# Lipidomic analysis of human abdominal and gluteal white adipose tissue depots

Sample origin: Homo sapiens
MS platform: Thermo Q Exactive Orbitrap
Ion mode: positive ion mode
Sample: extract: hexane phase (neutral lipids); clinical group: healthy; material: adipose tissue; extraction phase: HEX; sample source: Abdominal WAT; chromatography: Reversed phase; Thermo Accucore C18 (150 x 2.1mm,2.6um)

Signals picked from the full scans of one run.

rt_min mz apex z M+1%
12.77 270.215 8.1e4 - -
12.81 644.563 3.5e5 1 40
12.81 649.518 2.3e5 - -
12.81 424.898 1.3e5 - -
12.86 712.609 2.5e5 1 43
12.86 795.613 1.9e5 1 45
12.86 391.108 8.4e4 - -
12.86 315.254 7.2e4 - -
12.86 797.744 7.1e4 - -
12.86 532.386 7.0e4 - -
12.86 514.878 6.9e4 - -
12.90 790.657 3.2e5 1 46
12.90 577.481 2.4e5 - -
12.90 702.568 1.4e5 - -
12.90 289.274 9.7e4 - -
12.90 412.854 8.7e4 - -
12.90 546.832 8.6e4 - -
12.90 454.294 8.0e4 - -
12.90 546.402 7.5e4 - -
12.95 709.540 1.2e6 1 42
12.95 419.353 9.8e5 1 35
12.95 531.479 9.5e5 1 34
12.95 614.537 5.1e5 1 38
12.95 562.521 4.7e5 1 35
12.95 714.589 3.4e5 - -
12.95 732.615 2.7e5 - -
12.95 659.483 1.2e5 - -
12.95 396.908 1.1e5 - -
12.95 257.137 9.6e4 - -
12.95 427.848 9.1e4 - -
12.95 454.866 8.3e4 - -
12.95 461.365 6.9e4 - -
12.99 764.641 3.6e5 1 48
12.99 372.167 8.3e4 - -
13.03 441.299 3.6e5 - -
13.03 301.901 8.3e4 - -
13.03 300.218 8.1e4 - -
13.03 862.751 7.7e4 - -
13.03 439.873 7.1e4 - -
13.03 252.998 6.2e4 - -
13.08 724.610 2.0e5 1 51
13.08 411.120 9.1e4 - -
13.08 414.184 8.4e4 - -
13.12 725.514 3.5e5 1 49
13.12 464.896 9.9e4 - -
13.12 426.843 7.4e4 - -
13.17 301.142 8.6e5 1 19
13.17 896.713 2.0e5 - -
13.17 317.116 9.3e4 - -
13.17 308.280 8.7e4 - -
13.21 683.523 1.3e6 1 46
13.21 679.572 9.1e5 - -
13.21 698.594 3.9e5 1 41
13.21 699.497 3.5e5 - -
13.21 408.231 7.6e4 - -
13.26 640.552 4.6e5 1 38
13.26 645.507 2.8e5 1 38
13.26 703.548 2.2e5 1 50
13.26 349.061 9.1e4 - -
13.30 646.577 1.8e5 - -
13.30 742.621 1.2e5 - -
13.30 514.377 7.8e4 - -
13.34 596.610 2.5e5 - -
13.34 818.190 1.8e5 1 67
13.34 415.273 1.8e5 - -
13.34 727.629 9.7e4 - -
13.34 681.997 9.3e4 - -
13.34 354.895 9.2e4 - -
13.34 284.911 8.5e4 - -
13.34 385.155 8.1e4 - -
13.34 825.775 7.5e4 - -
13.39 659.502 1.4e6 1 38
13.39 749.513 8.2e5 1 54
13.39 687.535 5.5e5 - -
13.39 666.603 5.0e5 1 52
13.39 756.611 4.8e5 1 47
13.39 603.533 4.6e5 - -
13.39 711.515 4.0e5 - -
13.39 619.492 2.3e5 - -
13.39 703.509 1.4e5 - -
13.39 709.513 1.3e5 - -
13.39 490.871 8.3e4 - -
13.43 339.290 1.3e6 1 22
13.43 521.383 3.3e5 1 32
13.43 782.651 1.7e5 - -
13.43 493.351 1.6e5 - -
13.43 847.760 1.1e5 - -
13.43 783.612 1.0e5 - -
13.43 500.396 9.7e4 - -
13.43 359.205 7.3e4 - -
13.48 667.528 1.4e6 1 43
13.48 577.519 1.2e6 1 41
13.48 685.499 1.2e6 1 39
13.48 666.568 8.6e5 1 43
13.48 671.523 5.7e5 1 52
13.48 595.531 4.1e5 - -
13.48 692.583 3.1e5 1 42
13.48 702.490 2.9e5 - -
13.48 753.487 2.5e5 - -
13.48 697.538 2.3e5 - -
